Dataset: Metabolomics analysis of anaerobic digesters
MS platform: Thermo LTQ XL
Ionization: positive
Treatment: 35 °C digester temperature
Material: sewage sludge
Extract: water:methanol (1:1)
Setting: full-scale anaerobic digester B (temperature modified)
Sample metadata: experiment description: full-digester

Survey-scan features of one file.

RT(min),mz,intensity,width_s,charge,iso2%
18.50,117.113,1.7e4,42,-,-
18.50,114.091,1.5e4,9,-,-
18.50,138.938,1.4e4,23,-,-
18.50,306.263,1.1e4,47,-,-
18.50,503.377,9.0e3,6,-,-
18.52,98.975,1.8e4,14,-,-
18.52,256.939,9.0e3,12,-,-
18.52,153.090,8.8e3,24,-,-
18.56,140.001,3.9e5,8,-,-
18.56,164.116,2.3e4,19,-,-
18.56,168.122,8.8e3,6,-,-
18.57,98.975,1.7e4,12,-,-
18.57,80.993,9.0e3,29,-,-
18.57,391.224,8.6e3,19,-,-
18.63,217.049,1.5e4,13,-,-
18.63,286.107,1.1e4,4,-,-
18.63,199.001,8.9e3,31,-,-
18.66,104.992,1.7e4,40,-,-
18.66,164.120,1.2e4,8,-,-
18.66,255.989,9.7e3,19,-,-
18.66,163.132,9.4e3,13,-,-
18.68,480.279,1.1e4,17,-,-
18.68,321.131,8.9e3,11,-,-
18.68,330.336,8.5e3,13,-,-
18.69,140.001,3.7e5,5,-,-
18.69,96.921,1.3e4,43,-,-
18.69,256.952,1.1e4,37,-,-
18.69,406.202,9.0e3,5,-,-
18.69,611.353,8.3e3,6,-,-
18.72,165.109,2.0e5,36,-,-
18.72,286.108,2.2e4,13,-,-
18.72,200.019,1.8e4,11,-,-
18.72,326.065,1.7e4,10,-,-
18.74,83.060,1.1e4,29,-,-
18.74,200.042,1.1e4,4,-,-
18.74,243.287,8.8e3,27,-,-
18.75,287.116,9.9e4,100,-,-
18.75,146.093,2.0e4,12,-,-
18.77,166.114,1.5e4,72,-,-
18.77,139.990,8.2e3,24,-,-
18.78,167.963,9.0e3,13,-,-
18.78,378.321,8.4e3,22,-,-
18.80,164.140,1.3e4,20,-,-
18.81,81.987,3.4e4,55,-,-
18.81,268.097,2.3e4,20,-,-
18.83,158.986,1.6e4,18,-,-
18.83,183.047,1.6e4,14,-,-
18.83,164.119,8.8e3,4,-,-
18.84,165.109,1.9e5,9,-,-
18.84,164.079,1.3e4,30,-,-
18.84,59.062,1.2e4,13,-,-
18.87,98.975,1.2e4,23,-,-
18.89,101.070,6.2e4,87,-,-
18.89,146.099,1.2e4,5,-,-
18.90,118.086,2.0e4,28,-,-
18.90,218.996,2.0e4,14,-,-
18.90,146.093,2.0e4,9,-,-
18.90,98.975,1.4e4,13,-,-
18.90,81.044,1.2e4,15,-,-
18.90,219.036,8.6e3,13,-,-
18.92,112.895,2.3e4,16,-,-
18.95,114.091,1.5e4,22,-,-
18.95,87.091,1.2e4,13,-,-
18.98,181.028,3.4e5,35,-,-
18.98,104.992,1.4e4,5,-,-
18.99,140.001,3.6e5,8,1,-
18.99,151.096,9.8e3,23,-,-
18.99,124.086,8.9e3,35,-,-
19.01,164.096,8.5e3,8,-,-
19.01,261.131,8.3e3,10,-,-
19.02,64.015,4.2e5,11,-,-
19.04,155.154,1.0e4,45,-,-
19.05,146.093,2.3e4,5,-,-
19.05,286.124,8.3e3,8,-,-
19.07,165.109,2.2e5,14,-,-
19.07,326.067,1.8e4,7,-,-
19.08,325.073,1.7e4,31,-,-
19.08,164.123,8.4e3,7,-,-
19.10,286.118,3.3e4,10,-,-
19.14,268.098,2.2e4,7,-,-
19.14,87.091,1.0e4,15,-,-
19.14,80.993,9.9e3,12,-,-
19.14,139.990,9.7e3,12,-,-
19.14,459.351,8.8e3,15,-,-
19.16,267.171,8.4e3,30,-,-
19.19,217.049,1.2e4,48,-,-
19.19,164.098,8.8e3,23,-,-
19.20,183.047,1.4e4,11,-,-
19.20,114.892,9.1e3,54,-,-
19.20,365.157,8.4e3,15,-,-
19.23,146.094,1.7e4,8,-,-
19.23,286.106,1.5e4,16,-,-
19.23,305.157,9.1e3,5,-,-
19.25,286.122,1.0e4,6,-,-
19.25,207.159,8.9e3,14,-,-
19.26,98.975,1.7e4,4,-,-
19.26,104.992,1.2e4,5,-,-
19.26,60.045,9.1e3,7,-,-
19.26,167.963,8.4e3,27,-,-
19.28,141.005,9.1e3,8,-,-
19.29,165.109,2.5e5,10,1,-
19.29,287.116,1.1e5,52,1,-
19.29,158.012,6.9e4,61,-,-
19.29,138.938,1.7e4,7,-,-
19.29,611.354,1.0e4,4,-,-
19.29,198.950,9.9e3,22,-,-
19.29,200.027,9.2e3,4,-,-
19.31,153.089,1.1e4,10,-,-
19.31,398.002,1.1e4,39,-,-
19.31,480.279,9.3e3,29,-,-
19.32,64.015,4.0e5,11,-,-
19.32,158.996,1.0e5,21,-,-
19.32,325.073,1.9e4,25,-,-
19.34,302.305,1.0e4,37,-,-
19.38,164.079,1.3e4,9,-,-
19.38,167.110,9.8e3,17,-,-
19.40,112.895,2.5e4,19,-,-
19.41,131.162,1.1e4,12,-,-
19.41,151.096,1.1e4,24,-,-
19.41,100.112,9.5e3,6,-,-
19.43,181.028,2.8e5,64,-,-
19.44,268.097,2.8e4,17,-,-
19.44,435.250,2.4e4,18,-,-
19.44,105.042,1.5e4,15,-,-
19.44,87.091,8.2e3,6,-,-
19.46,164.113,6.4e4,7,-,-
19.46,268.103,1.5e4,67,-,-
19.46,286.122,1.2e4,4,-,-
19.46,98.975,1.0e4,14,-,-
19.46,267.171,8.2e3,19,-,-
19.47,164.079,1.5e4,25,-,-
19.47,288.119,1.0e4,11,-,-
19.47,141.005,8.2e3,22,-,-
19.49,165.109,2.2e5,11,-,-
19.49,74.096,1.3e5,124,-,-
19.49,164.140,1.4e4,25,-,-
19.50,164.105,3.2e4,4,-,-
19.53,200.025,2.5e4,10,-,-
19.53,200.019,1.4e4,17,-,-
19.55,64.015,3.3e5,4,-,-
19.55,326.066,1.3e4,25,-,-
19.58,325.071,1.6e4,12,-,-
19.58,208.990,8.7e3,13,-,-
19.62,64.015,3.4e5,8,-,-
19.62,165.109,2.5e5,16,-,-
19.62,158.996,8.3e4,40,-,-
19.62,146.093,1.9e4,15,-,-
19.64,153.090,9.6e3,10,-,-
19.65,316.001,8.6e3,10,-,-
19.65,237.978,8.5e3,11,-,-
19.67,164.106,7.3e4,21,-,-
19.67,286.106,1.8e4,30,-,-
19.67,124.086,1.1e4,16,-,-
19.68,112.896,1.7e4,5,-,-
19.73,289.113,9.4e3,39,-,-
19.74,213.934,1.2e4,13,-,-
19.74,243.287,9.4e3,45,-,-
19.77,419.276,1.9e4,48,-,-
19.80,140.001,2.7e5,36,-,-
19.80,325.072,1.5e4,22,-,-
19.80,330.336,1.1e4,47,-,-
19.81,112.895,2.3e4,32,-,-
19.81,200.026,1.7e4,21,-,-
19.81,166.114,1.5e4,25,-,-
19.81,326.067,1.4e4,16,-,-
19.81,274.273,1.3e4,23,-,-
19.81,524.305,9.4e3,38,-,-
19.81,611.354,9.0e3,20,-,-
19.84,88.075,7.9e4,230,-,-
19.84,217.049,8.3e3,34,-,-
19.84,123.093,8.2e3,15,-,-
19.87,164.106,7.9e4,12,-,-
19.87,124.086,1.3e4,4,-,-
19.87,109.075,1.2e4,16,-,-
19.87,590.424,8.4e3,15,-,-
19.89,212.086,1.1e4,16,-,-
19.89,158.984,9.9e3,24,-,-
19.89,141.005,8.7e3,13,-,-
19.90,146.093,2.3e4,8,-,-
19.90,406.202,9.2e3,6,-,-
19.90,158.986,8.4e3,12,-,-
19.90,164.124,8.3e3,10,-,-
19.92,64.015,3.9e5,21,-,-
19.92,286.118,2.6e4,5,-,-
19.92,124.094,1.9e4,10,-,-
19.92,286.106,1.7e4,22,-,-
19.92,326.067,1.6e4,17,-,-
19.92,146.094,1.5e4,20,-,-
19.93,165.109,2.3e5,20,-,-
19.93,153.089,8.2e3,7,-,-
19.95,192.141,5.8e4,330,1,-
19.95,288.117,1.3e4,12,-,-
19.95,220.021,1.0e4,8,-,-
19.96,114.892,1.2e4,4,-,-
19.98,150.094,1.6e4,26,-,-
19.98,114.091,1.6e4,8,-,-
19.98,98.975,1.2e4,24,-,-
19.98,131.162,1.0e4,9,-,-
19.98,96.921,9.6e3,11,-,-
19.99,164.096,9.0e3,26,-,-
20.01,164.118,1.6e4,18,-,-
20.01,164.140,1.0e4,9,-,-
20.02,218.996,1.2e4,4,-,-
20.04,164.115,2.9e4,26,-,-
20.04,289.113,9.7e3,10,-,-
20.07,287.116,1.1e5,14,-,-
20.07,60.057,1.1e4,8,-,-
20.07,237.978,8.4e3,22,-,-
20.08,268.097,1.6e4,28,-,-
20.10,81.987,3.8e4,52,-,-
20.10,378.321,9.5e3,14,-,-
20.11,503.376,9.7e3,24,-,-
20.11,61.047,8.2e3,21,-,-
20.13,286.118,3.2e4,9,-,-
20.13,286.107,2.1e4,11,-,-
20.13,435.249,2.0e4,17,-,-
20.13,200.026,1.7e4,8,-,-
20.13,200.027,9.4e3,22,-,-
20.13,590.425,8.7e3,15,-,-
20.13,459.350,8.7e3,25,-,-
20.14,146.094,1.9e4,5,-,-
20.14,66.150,1.1e4,39,-,-
20.14,243.287,8.2e3,12,-,-
20.16,164.125,8.4e3,10,-,-
20.17,146.980,1.4e4,22,-,-
20.17,117.113,1.1e4,26,-,-
20.20,64.015,3.4e5,19,-,-
20.20,288.117,1.1e4,12,-,-
20.22,391.283,1.2e4,42,-,-
20.23,286.121,1.7e4,15,-,-
20.23,326.066,1.2e4,15,-,-
20.25,164.107,6.2e4,6,-,-
20.25,164.115,2.8e4,5,-,-
20.26,287.116,1.1e5,12,-,-
20.26,364.091,2.4e4,40,-,-
20.26,406.202,1.1e4,20,-,-
20.26,98.975,1.1e4,17,-,-
20.28,463.302,2.1e4,31,-,-
20.28,164.079,1.6e4,11,-,-
20.28,414.953,9.0e3,16,-,-
20.29,325.072,1.9e4,26,-,-
20.29,207.158,9.2e3,15,-,-
20.31,140.001,2.1e5,6,-,-
20.31,74.096,1.1e5,11,-,-
20.32,267.171,1.0e4,81,-,-
20.34,114.091,1.8e4,39,-,-
20.35,268.097,1.1e4,7,-,-
20.38,165.109,2.8e5,15,-,-
20.38,286.107,1.3e4,7,-,-
20.40,81.044,1.0e4,44,-,-
20.41,140.001,2.0e5,70,-,-
20.41,158.996,5.9e4,22,-,-
20.41,326.067,1.4e4,18,-,-
20.43,112.895,2.4e4,29,-,-
20.43,146.099,1.2e4,12,-,-
20.43,61.047,8.2e3,13,-,-
20.44,104.992,1.6e4,19,-,-
20.44,96.921,1.4e4,15,-,-
20.44,164.123,8.6e3,17,-,-
20.47,146.093,2.0e4,9,-,-
20.47,288.117,1.4e4,21,-,-
20.47,151.096,9.9e3,15,-,-
20.49,124.094,1.9e4,49,-,-
20.49,325.072,1.5e4,31,-,-
20.49,105.042,1.4e4,35,-,-
20.52,118.086,2.8e4,10,-,-
20.52,326.068,9.9e3,24,-,-
20.53,158.984,1.2e4,5,-,-
20.53,158.985,1.0e4,29,-,-
20.53,80.993,1.0e4,23,-,-
20.53,218.996,9.1e3,31,-,-
20.53,449.216,8.7e3,7,-,-
20.55,414.321,2.0e4,41,-,-
20.55,286.122,1.1e4,7,-,-
20.55,165.965,1.1e4,16,-,-
20.56,164.106,7.3e4,6,-,-
20.56,459.349,1.0e4,17,-,-
20.58,287.116,1.2e5,44,-,-
20.58,479.276,2.2e4,58,-,-
20.58,83.060,1.1e4,25,-,-
20.59,165.109,2.7e5,9,-,-
20.59,138.938,1.1e4,7,-,-
20.61,64.015,3.1e5,4,-,-
20.61,338.967,8.4e3,27,-,-
20.62,181.028,2.2e5,87,-,-
20.62,59.059,2.3e4,6,-,-
20.62,406.202,9.0e3,11,-,-
20.64,164.114,7.2e4,6,-,-
20.64,354.941,8.9e3,33,-,-
20.65,178.125,2.4e4,76,-,-
20.68,114.892,9.2e3,17,-,-
20.70,165.109,2.6e5,7,-,-
20.70,286.119,3.0e4,6,-,-
20.70,268.097,2.7e4,6,-,-
20.70,146.094,2.5e4,4,-,-
20.70,98.975,1.2e4,28,-,-
20.70,193.142,1.0e4,15,-,-
20.70,411.321,9.8e3,67,-,-
20.70,243.287,9.3e3,24,-,-
20.71,503.376,8.3e3,12,-,-
20.73,81.987,3.1e4,10,-,-
20.79,114.091,1.5e4,16,-,-
20.79,77.071,1.0e4,13,-,-
20.79,164.097,9.7e3,16,-,-
20.80,112.895,2.7e4,15,-,-
20.82,74.096,1.1e5,233,-,-
20.82,81.988,3.3e4,7,-,-
20.82,178.125,2.5e4,51,-,-
20.82,105.042,1.1e4,12,-,-
20.82,378.320,9.0e3,9,-,-
20.83,64.015,3.0e5,8,-,-
20.83,164.096,9.4e3,27,-,-
20.85,164.079,1.5e4,5,-,-
20.85,109.075,8.9e3,16,-,-
20.85,325.069,8.8e3,4,-,-
20.86,194.117,9.0e3,10,-,-
20.88,406.202,1.3e4,22,-,-
20.88,200.019,8.3e3,5,-,-
20.89,164.106,7.2e4,8,-,-
20.89,105.042,1.0e4,13,-,-
20.91,165.109,3.0e5,12,-,-
20.92,164.121,1.8e4,17,-,-
20.94,325.072,1.2e4,11,-,-
20.94,183.047,1.2e4,36,-,-
20.94,590.425,9.0e3,6,-,-
20.97,243.287,1.0e4,11,-,-
20.97,286.124,1.0e4,7,-,-
20.97,503.375,8.2e3,14,-,-
20.98,64.015,2.8e5,3,-,-
20.98,114.892,1.0e4,10,-,-
21.00,167.110,1.0e4,36,-,-
21.01,117.113,2.2e4,15,-,-
21.01,325.072,1.1e4,8,-,-
21.06,165.109,2.9e5,4,-,-
21.06,164.096,1.3e4,34,-,-
21.06,218.996,9.8e3,14,-,-
21.06,289.113,8.5e3,35,-,-
21.07,112.896,2.4e4,5,-,-
21.07,286.108,2.3e4,29,-,-
21.07,378.321,8.4e3,6,-,-
21.09,104.107,1.2e4,14,-,-
21.12,81.987,2.1e4,14,-,-
21.13,61.047,8.9e3,11,-,-
21.15,325.072,1.5e4,12,-,-
21.18,164.102,2.3e4,14,-,-
21.18,507.328,1.4e4,32,-,-
21.19,64.015,2.9e5,14,-,-
21.19,287.116,1.2e5,63,-,-
21.21,158.996,5.2e4,33,-,-
21.21,326.067,1.6e4,31,-,-
21.21,95.060,1.1e4,7,-,-
21.21,105.042,1.1e4,52,-,-
21.21,338.966,8.4e3,14,-,-
21.22,358.367,1.2e4,13,-,-
21.24,325.073,1.9e4,32,-,-
21.24,146.093,1.7e4,7,-,-
21.24,98.975,8.8e3,18,-,-
21.25,164.115,4.1e4,30,-,-
21.27,138.938,1.3e4,9,-,-
21.27,151.096,8.9e3,47,-,-
21.28,166.112,1.3e4,33,-,-
21.28,164.094,9.7e3,19,-,-
21.28,166.116,8.6e3,34,-,-
21.30,96.921,8.6e3,39,-,-
21.33,199.180,1.0e4,19,-,-
21.34,242.087,1.4e4,29,-,-
21.34,194.715,8.2e3,22,-,-
21.36,146.980,9.8e3,20,-,-
21.37,382.028,1.0e4,14,-,-
21.37,372.347,8.4e3,11,-,-
21.37,104.992,8.2e3,29,-,-
21.39,118.086,5.0e4,12,-,-
21.40,64.015,2.8e5,4,-,-
21.40,164.103,4.1e4,4,-,-
21.40,124.094,1.9e4,32,-,-
21.40,164.171,1.7e4,116,-,-
21.40,124.086,1.0e4,10,-,-
21.45,207.159,9.2e3,23,-,-
21.48,101.071,8.0e4,122,-,-
21.48,382.028,8.9e3,13,-,-
21.48,109.076,8.8e3,24,-,-
21.49,268.097,2.2e4,7,-,-
21.49,212.086,1.2e4,44,-,-
21.51,165.109,3.1e5,29,-,-
21.51,289.112,9.8e3,11,-,-
21.51,459.350,9.4e3,39,-,-
21.51,114.892,8.9e3,24,-,-
21.51,222.005,8.7e3,22,-,-
21.52,118.086,4.4e4,4,-,-
21.52,112.895,2.2e4,42,-,-
21.55,120.966,2.2e4,13,-,-
21.55,98.975,9.8e3,23,-,-
21.57,146.093,2.3e4,16,-,-
21.57,372.347,9.3e3,10,-,-
21.58,81.044,1.1e4,23,-,-
21.61,286.108,1.0e4,5,-,-
21.61,399.999,8.5e3,17,-,-
21.63,164.103,3.3e4,20,-,-
21.64,178.125,2.8e4,36,-,-
21.64,503.376,8.8e3,36,-,-
